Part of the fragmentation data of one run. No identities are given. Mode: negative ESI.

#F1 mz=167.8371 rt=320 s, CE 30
44.9415 9
112.8869 9
132.8682 100
167.8368 32

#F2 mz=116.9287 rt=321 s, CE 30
73.0296 1
99.9259 2
116.9288 100

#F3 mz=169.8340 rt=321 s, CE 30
85.0228 8
110.0729 10
125.0246 73
132.8681 34
134.8657 100
169.8346 29

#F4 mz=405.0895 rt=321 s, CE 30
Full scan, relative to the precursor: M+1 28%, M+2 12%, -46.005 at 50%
116.9295 23
167.8175 18
226.9884 100
269.0342 86

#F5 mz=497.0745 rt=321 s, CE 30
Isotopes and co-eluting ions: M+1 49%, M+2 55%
54.9672 37
67.0926 38
274.8804 52
357.8170 44
454.3921 39
461.0998 100
462.1704 52

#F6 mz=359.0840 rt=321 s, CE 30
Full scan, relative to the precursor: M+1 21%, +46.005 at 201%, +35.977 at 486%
83.7588 8
92.3826 11
177.4130 10
193.3474 9
208.9775 9
226.9871 100
269.0340 80

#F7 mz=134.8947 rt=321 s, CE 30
134.0475 3
134.8664 14
134.8949 100
134.9158 1
134.9212 1
135.0312 1
135.0457 1

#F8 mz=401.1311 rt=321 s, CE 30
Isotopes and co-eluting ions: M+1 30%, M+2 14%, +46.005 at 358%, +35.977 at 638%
120.0629 2
251.0240 5
269.0339 100
270.0345 7

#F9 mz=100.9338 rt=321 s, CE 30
57.0345 1
59.0139 1
73.0296 3
100.9338 100

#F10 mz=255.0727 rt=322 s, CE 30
75.3378 99
76.1203 86
91.0661 82
99.1859 100
151.5491 86

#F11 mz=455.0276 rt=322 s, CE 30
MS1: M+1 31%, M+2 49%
77.9808 14
226.9243 18
359.3676 15
391.2351 100
409.2485 64

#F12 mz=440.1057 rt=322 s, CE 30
58.0094 38
73.0229 39
80.8866 35
100.0407 100
297.6922 45

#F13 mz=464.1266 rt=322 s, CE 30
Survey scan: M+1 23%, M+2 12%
56.6014 5
61.9884 100

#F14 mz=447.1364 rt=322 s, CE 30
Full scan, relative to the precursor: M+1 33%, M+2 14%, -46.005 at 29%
55.9271 4
66.9665 5
269.0343 100
270.0380 5
341.2545 4
392.2734 4

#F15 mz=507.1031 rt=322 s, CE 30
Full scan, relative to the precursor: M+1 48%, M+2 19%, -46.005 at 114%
113.4366 14
164.5193 15
461.0999 100
462.0933 18

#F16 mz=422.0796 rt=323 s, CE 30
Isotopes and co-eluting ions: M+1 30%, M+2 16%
61.9884 100
76.9548 3
116.9287 4
116.9949 3
360.1621 2

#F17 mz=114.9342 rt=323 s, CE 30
57.6609 5
114.9344 100

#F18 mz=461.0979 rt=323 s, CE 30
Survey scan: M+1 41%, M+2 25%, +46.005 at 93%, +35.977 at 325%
83.1725 13
206.5196 11
329.0030 35
347.0140 26
461.0957 100

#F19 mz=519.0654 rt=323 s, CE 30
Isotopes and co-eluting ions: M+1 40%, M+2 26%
61.9886 10
92.0451 8
116.9288 38
122.9781 8
204.9520 10
223.9972 7
247.7969 10
347.0114 34
348.0129 50
349.0095 100
350.0108 29
351.0110 19
448.0557 8
462.1019 11
463.0982 20
513.2581 9

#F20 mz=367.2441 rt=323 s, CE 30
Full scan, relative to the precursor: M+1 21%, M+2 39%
72.7170 74
131.9922 100
201.8705 77
203.4195 76
360.0038 81

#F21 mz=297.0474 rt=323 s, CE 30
52.9192 18
107.9849 19
134.0801 17
281.0158 39
297.0482 100

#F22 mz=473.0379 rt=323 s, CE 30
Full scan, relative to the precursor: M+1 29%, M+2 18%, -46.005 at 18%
61.9885 42
73.0349 28
125.9455 29
272.9200 27
274.7014 30
304.9660 100
326.0842 29
347.0108 90
419.0518 40

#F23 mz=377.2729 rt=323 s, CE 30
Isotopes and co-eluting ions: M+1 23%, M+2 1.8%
59.3674 19
61.1730 19
67.7613 23
79.6665 21
86.4030 24
116.9285 100
171.6526 21

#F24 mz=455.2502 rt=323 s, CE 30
87.8239 20
107.8447 16
127.4592 20
363.5578 17
391.2347 100
409.2479 80

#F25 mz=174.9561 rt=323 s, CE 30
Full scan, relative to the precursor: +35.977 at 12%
44.9983 27
112.0489 11
116.9290 9
118.9669 13
130.0606 10
146.9616 100
174.9567 11

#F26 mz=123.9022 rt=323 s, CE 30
78.9546 7
82.9313 6
94.0301 8
123.9024 100

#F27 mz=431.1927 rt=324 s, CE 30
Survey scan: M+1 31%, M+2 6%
124.0788 9
162.9160 12
177.9051 11
178.9111 16
266.0317 10
413.1821 13
431.1929 100

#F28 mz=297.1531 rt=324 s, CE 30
116.9985 14
297.1540 100

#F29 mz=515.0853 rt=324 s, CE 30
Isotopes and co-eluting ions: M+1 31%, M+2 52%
214.9136 1
329.0016 1
347.0114 100
348.0117 10
365.0235 1
461.0984 20
462.0967 4
469.2113 3

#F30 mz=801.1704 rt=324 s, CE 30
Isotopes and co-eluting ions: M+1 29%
181.1026 60
266.3338 67
373.0443 71
577.1301 100

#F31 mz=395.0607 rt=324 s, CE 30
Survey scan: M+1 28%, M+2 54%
62.9451 16
74.9403 16
116.9289 73
226.9865 96
255.7761 19
269.0339 100
301.1595 19
349.0081 34

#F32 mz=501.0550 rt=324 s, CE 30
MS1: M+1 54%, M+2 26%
61.9882 44
74.9004 37
116.9290 52
198.8971 41
439.0199 100
472.0149 56

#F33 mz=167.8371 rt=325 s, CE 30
125.0243 12
132.8681 100
134.9868 10
167.8373 38

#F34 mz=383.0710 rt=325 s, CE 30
102.8717 30
294.2125 37
337.3504 100

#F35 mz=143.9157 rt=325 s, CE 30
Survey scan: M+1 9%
99.9257 100
100.9339 33
104.9567 11
143.9158 37

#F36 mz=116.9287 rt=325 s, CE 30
73.0297 1
99.9259 2
116.9287 100

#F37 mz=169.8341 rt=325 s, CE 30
50.0426 10
53.0066 8
125.0244 57
132.8680 36
134.8658 100
152.0135 8
169.8349 38

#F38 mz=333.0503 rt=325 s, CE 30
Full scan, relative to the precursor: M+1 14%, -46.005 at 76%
51.3367 81
87.0233 72
111.6185 68
120.5431 66
154.9494 100
172.3657 76
221.5115 87

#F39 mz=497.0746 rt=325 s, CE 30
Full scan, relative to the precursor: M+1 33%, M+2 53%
274.8814 47
346.9259 32
420.3120 34
434.8163 38
461.0965 100

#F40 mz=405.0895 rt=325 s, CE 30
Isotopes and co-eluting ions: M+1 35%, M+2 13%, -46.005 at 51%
100.0410 20
226.9870 100
269.0336 92
324.1282 16
377.9333 17

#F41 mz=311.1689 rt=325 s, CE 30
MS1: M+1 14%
61.9165 5
149.0399 5
287.0344 5
311.1691 100

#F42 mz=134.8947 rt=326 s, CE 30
134.0477 3
134.8665 13
134.8949 100
134.9157 1
134.9220 1
134.9391 1
135.0316 1
135.0457 1

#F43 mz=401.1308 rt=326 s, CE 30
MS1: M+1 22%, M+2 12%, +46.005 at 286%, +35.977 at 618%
172.1694 2
251.0236 7
269.0340 100
269.0707 3
270.0352 7
287.0447 2

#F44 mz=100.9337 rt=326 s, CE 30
57.0345 1
59.0140 1
73.0296 3
100.9338 100

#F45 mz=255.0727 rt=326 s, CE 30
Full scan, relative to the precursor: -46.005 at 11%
95.9483 85
149.1373 100

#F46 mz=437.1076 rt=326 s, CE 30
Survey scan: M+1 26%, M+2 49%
269.0341 100
270.0359 11
401.1317 6
419.3661 7

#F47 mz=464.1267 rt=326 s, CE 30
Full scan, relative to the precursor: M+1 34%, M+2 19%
61.9885 100
181.2210 4
265.9951 5
314.0977 4

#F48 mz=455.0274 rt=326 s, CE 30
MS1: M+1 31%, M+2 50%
149.1259 23
194.0547 20
391.2339 81
409.2476 100

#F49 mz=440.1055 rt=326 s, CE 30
100.0402 100
205.1367 67
269.0329 93
431.8572 75

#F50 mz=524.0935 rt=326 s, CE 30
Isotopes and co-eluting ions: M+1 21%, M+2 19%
61.9884 100
229.8659 16
278.2385 17
375.0564 17
391.2353 32

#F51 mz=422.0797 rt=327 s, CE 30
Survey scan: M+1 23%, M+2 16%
61.9885 100
65.0784 3
101.9798 3
116.9289 4

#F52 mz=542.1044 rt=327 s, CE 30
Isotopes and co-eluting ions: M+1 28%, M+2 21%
61.9884 100
196.2310 10
417.6967 11

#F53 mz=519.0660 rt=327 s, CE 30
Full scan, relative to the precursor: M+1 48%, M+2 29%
61.9884 7
116.9288 34
135.0343 6
324.9499 6
347.0121 31
348.0127 49
349.0094 100
350.0109 32
351.0080 15
461.1006 14
462.1061 8
463.0981 23

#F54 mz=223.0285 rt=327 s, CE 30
75.9066 1
94.9643 1
99.0758 1
223.0286 100

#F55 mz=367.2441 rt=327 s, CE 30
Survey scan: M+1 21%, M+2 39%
61.2311 93
64.1117 100
159.8018 98
197.8394 99

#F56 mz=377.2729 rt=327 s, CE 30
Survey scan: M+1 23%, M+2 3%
116.9290 100
120.4529 23
123.1260 24
124.9164 23
203.7286 26

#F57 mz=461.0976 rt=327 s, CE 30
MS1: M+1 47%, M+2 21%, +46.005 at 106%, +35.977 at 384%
117.8699 12
329.0022 36
347.0125 18
461.0985 100

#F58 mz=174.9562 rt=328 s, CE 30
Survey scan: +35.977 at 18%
44.9984 30
112.0488 11
130.0604 15
146.9615 100

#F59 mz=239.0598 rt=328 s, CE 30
91.0222 9
223.0286 100
224.0291 40
225.0258 7

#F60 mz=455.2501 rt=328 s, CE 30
63.0947 20
77.9493 17
149.1606 19
295.9424 21
391.2360 100
409.2480 98
419.0524 22

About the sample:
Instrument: Thermo Orbitrap Exploris 120
Preparation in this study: Milk culture extracted with methanol and methyl tert-butyl ether, filtered 0.22 um; reversed-phase UHPLC (HSS T3) on Orbitrap, full scan m/z 70-1050, positive and negative ESI; Compound Discoverer.
Strain: isolate ER1
Group: thermophile
Method: negative ion mode
Treatment: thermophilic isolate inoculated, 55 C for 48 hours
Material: sterilized milk culture
Study: Community structure and metabolite profiles of psychrophiles and thermophiles in bovine raw milk from arid inland areas
Accession: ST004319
